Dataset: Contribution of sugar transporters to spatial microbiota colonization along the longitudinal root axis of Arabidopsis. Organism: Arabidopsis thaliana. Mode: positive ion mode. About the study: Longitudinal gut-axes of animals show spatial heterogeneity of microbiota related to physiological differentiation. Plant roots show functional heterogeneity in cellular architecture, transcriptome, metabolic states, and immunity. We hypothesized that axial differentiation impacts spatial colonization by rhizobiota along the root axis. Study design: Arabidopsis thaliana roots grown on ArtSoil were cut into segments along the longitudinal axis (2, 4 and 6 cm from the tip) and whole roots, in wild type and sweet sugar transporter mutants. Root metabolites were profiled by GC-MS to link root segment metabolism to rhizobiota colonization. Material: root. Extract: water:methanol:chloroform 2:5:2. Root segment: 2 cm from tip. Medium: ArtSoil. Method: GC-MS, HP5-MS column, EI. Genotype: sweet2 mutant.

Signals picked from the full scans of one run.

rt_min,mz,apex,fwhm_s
21.12,266.2,1.9e3,2
21.12,185.1,1.8e3,2
21.12,198.0,1.5e3,1
21.12,110.1,1.5e3,2
21.19,113.1,4.7e3,3
21.19,154.1,2.8e3,3
21.19,146.1,2.3e3,2
21.19,83.1,8.2e3,3
21.19,97.1,8.1e3,3
21.19,71.1,7.9e3,3
21.19,159.0,6.9e3,2
21.19,246.1,5.4e3,2
21.19,95.1,5.4e3,3
21.19,143.0,5.0e3,2
21.19,139.1,4.6e3,2
21.19,229.1,4.6e3,2
21.19,112.1,4.5e3,3
21.19,81.0,3.9e3,3
21.19,173.1,3.7e3,3
21.19,228.1,3.4e3,2
21.19,82.0,3.2e3,3
21.19,67.0,3.0e3,4
21.19,171.1,2.8e3,2
21.19,170.0,2.6e3,2
21.19,130.0,2.4e3,4
21.19,72.1,2.3e3,5
21.19,356.2,1.8e3,3
21.19,341.3,1.3e4,3
21.19,357.3,9.4e3,3
21.19,129.0,9.3e3,3
21.19,117.0,9.0e3,3
21.19,213.1,7.0e3,2
21.19,145.1,6.8e3,2
21.19,85.1,6.7e3,3
21.19,247.1,6.6e3,2
21.19,70.1,5.2e3,3
21.19,231.1,4.5e3,2
21.19,172.0,4.1e3,2
21.19,91.0,4.0e3,3
21.19,84.0,3.7e3,3
